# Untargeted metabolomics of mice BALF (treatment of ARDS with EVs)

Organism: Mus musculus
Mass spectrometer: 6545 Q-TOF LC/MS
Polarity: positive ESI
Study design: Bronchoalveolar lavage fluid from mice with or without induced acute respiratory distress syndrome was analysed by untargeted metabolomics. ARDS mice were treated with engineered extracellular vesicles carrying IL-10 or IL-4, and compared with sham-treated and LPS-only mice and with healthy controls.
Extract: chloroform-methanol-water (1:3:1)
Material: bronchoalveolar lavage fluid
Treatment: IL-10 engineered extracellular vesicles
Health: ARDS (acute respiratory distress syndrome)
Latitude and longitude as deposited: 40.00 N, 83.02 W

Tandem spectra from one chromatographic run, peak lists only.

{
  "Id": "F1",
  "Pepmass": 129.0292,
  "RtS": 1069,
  "peaks": [[68.983, 2], [70.978, 3], [84.960, 8], [97.005, 15], [100.932, 12], [109.024, 6], [109.093, 1], [111.040, 2], [129.031, 100]]
}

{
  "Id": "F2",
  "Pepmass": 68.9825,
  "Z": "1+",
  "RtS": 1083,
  "peaks": [[68.952, 100], [68.984, 4]]
}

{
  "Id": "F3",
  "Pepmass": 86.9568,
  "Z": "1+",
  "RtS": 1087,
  "peaks": [[54.946, 23], [55.054, 65], [56.971, 4], [58.959, 41], [58.990, 2], [68.983, 3], [69.935, 100], [70.941, 48], [81.966, 11]]
}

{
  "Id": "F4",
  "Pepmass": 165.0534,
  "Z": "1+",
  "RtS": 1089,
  "peaks": [[56.942, 45], [84.960, 19], [86.952, 31], [88.968, 82], [100.933, 31], [103.015, 81], [117.031, 100], [132.904, 49], [133.024, 46], [147.040, 32]]
}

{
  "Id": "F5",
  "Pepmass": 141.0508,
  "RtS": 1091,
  "peaks": [[76.928, 9], [79.014, 6], [81.069, 2], [96.961, 4], [108.927, 7], [108.955, 29], [109.025, 74], [122.914, 3], [123.003, 7], [141.051, 100]]
}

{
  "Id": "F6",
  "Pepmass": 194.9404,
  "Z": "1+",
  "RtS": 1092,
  "peaks": [[84.960, 100], [94.067, 11], [119.007, 12], [133.023, 9], [136.046, 16], [144.940, 13], [147.023, 13], [148.957, 24], [150.871, 9], [177.029, 8]]
}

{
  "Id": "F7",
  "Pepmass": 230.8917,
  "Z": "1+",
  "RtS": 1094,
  "peaks": [[84.960, 100], [124.939, 8], [140.950, 14], [156.892, 23], [166.928, 10], [173.043, 10], [182.934, 9], [194.990, 16], [198.941, 62], [198.973, 10]]
}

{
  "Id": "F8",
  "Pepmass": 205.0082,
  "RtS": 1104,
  "peaks": [[115.015, 3], [124.965, 4], [144.994, 5], [160.896, 4], [172.000, 7], [172.987, 31], [185.988, 5], [186.977, 5], [187.002, 100], [195.943, 9]]
}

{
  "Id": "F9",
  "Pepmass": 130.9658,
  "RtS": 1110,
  "peaks": [[84.960, 100], [84.994, 2], [86.916, 3], [86.974, 12], [87.019, 2], [102.929, 2], [102.998, 1], [108.941, 7], [122.954, 5], [130.966, 43]]
}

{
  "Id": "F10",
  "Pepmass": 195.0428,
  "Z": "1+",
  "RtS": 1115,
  "peaks": [[84.960, 100], [89.060, 9], [118.950, 9], [119.007, 16], [132.971, 11], [147.023, 30], [148.957, 23], [158.951, 9], [163.018, 10], [177.033, 18]]
}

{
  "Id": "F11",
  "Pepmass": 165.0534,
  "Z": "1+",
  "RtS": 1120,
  "peaks": [[55.935, 27], [56.942, 54], [86.954, 63], [88.969, 84], [100.932, 57], [103.015, 100], [104.991, 30], [117.030, 89], [132.903, 43], [133.023, 42]]
}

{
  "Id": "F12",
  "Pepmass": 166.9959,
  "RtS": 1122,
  "peaks": [[88.953, 20], [107.023, 11], [116.984, 7], [134.960, 100], [135.024, 13], [137.038, 10], [137.987, 7], [149.013, 10], [157.938, 6], [166.994, 46]]
}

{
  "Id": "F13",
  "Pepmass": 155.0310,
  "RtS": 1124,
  "peaks": [[90.979, 3], [95.009, 7], [97.064, 4], [106.958, 4], [122.930, 12], [123.003, 100], [127.032, 3], [136.931, 10], [137.032, 8], [155.031, 69]]
}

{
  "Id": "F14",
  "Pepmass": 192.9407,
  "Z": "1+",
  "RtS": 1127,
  "peaks": [[84.960, 100], [103.015, 10], [116.992, 13], [128.965, 21], [131.009, 18], [132.902, 9], [146.936, 14], [160.985, 17], [174.999, 13], [192.937, 9]]
}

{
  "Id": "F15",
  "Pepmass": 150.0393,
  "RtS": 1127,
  "peaks": [[87.961, 31], [102.948, 36], [116.986, 23], [117.972, 63], [117.988, 26], [119.951, 20], [119.988, 55], [131.951, 12], [132.027, 32], [150.039, 100]]
}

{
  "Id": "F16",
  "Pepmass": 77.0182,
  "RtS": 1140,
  "peaks": [[56.993, 15], [59.006, 31], [67.975, 24], [68.014, 1], [75.002, 84], [75.032, 1], [77.018, 100]]
}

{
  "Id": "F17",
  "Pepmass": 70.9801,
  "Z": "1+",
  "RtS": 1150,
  "peaks": [[53.038, 62], [53.078, 1], [56.963, 5], [69.229, 3], [70.980, 100]]
}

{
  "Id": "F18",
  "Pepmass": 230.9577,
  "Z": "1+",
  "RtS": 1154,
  "peaks": [[84.960, 100], [96.016, 17], [98.973, 16], [156.890, 51], [164.975, 16], [166.955, 20], [180.977, 28], [182.937, 54], [194.859, 15], [212.950, 45]]
}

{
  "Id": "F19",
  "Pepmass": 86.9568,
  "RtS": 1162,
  "peaks": [[58.963, 1], [64.996, 1], [68.982, 100], [69.027, 1], [84.957, 2], [86.960, 24]]
}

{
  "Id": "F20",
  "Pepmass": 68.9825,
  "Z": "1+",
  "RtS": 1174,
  "peaks": [[59.967, 100], [60.008, 4], [68.981, 41]]
}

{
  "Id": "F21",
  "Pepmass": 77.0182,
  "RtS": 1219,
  "peaks": [[58.970, 51], [59.006, 8], [59.030, 22], [64.997, 20], [67.975, 83], [68.000, 4], [75.004, 38], [75.039, 1], [77.017, 100]]
}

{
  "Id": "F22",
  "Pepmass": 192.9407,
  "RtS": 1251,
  "peaks": [[74.950, 4], [84.960, 26], [128.967, 11], [136.893, 3], [146.975, 15], [165.034, 6], [165.914, 3], [174.968, 5], [174.996, 4], [192.940, 100]]
}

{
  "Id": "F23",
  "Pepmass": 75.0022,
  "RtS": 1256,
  "peaks": [[50.971, 29], [75.001, 100]]
}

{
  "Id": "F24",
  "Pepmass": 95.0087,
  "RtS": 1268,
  "peaks": [[60.984, 1], [75.006, 10], [76.963, 8], [76.998, 12], [77.062, 1], [92.993, 14], [95.009, 100]]
}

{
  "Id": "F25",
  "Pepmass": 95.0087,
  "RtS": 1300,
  "peaks": [[73.063, 7], [75.001, 6], [76.963, 2], [76.997, 14], [80.962, 7], [84.956, 3], [92.994, 19], [93.018, 1], [93.062, 1], [95.009, 100]]
}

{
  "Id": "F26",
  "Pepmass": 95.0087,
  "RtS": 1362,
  "peaks": [[58.952, 2], [62.982, 8], [64.997, 13], [76.927, 9], [76.963, 5], [76.975, 1], [92.991, 14], [95.009, 100]]
}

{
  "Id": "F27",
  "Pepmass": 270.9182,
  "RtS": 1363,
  "peaks": [[191.875, 2], [220.863, 4], [224.957, 3], [224.995, 5], [234.948, 11], [252.907, 11], [252.944, 22], [253.163, 4], [255.070, 1], [270.920, 100]]
}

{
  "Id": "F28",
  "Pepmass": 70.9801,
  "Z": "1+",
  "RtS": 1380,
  "peaks": [[56.963, 28], [70.981, 100]]
}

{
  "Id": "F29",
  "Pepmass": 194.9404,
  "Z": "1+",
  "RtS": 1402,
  "peaks": [[84.960, 100], [104.954, 10], [107.072, 14], [122.968, 13], [135.042, 10], [136.048, 8], [142.952, 17], [150.913, 13], [150.964, 12], [176.905, 15]]
}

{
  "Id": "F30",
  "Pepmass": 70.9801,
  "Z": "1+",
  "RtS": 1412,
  "peaks": [[53.238, 3], [68.964, 34], [70.980, 100]]
}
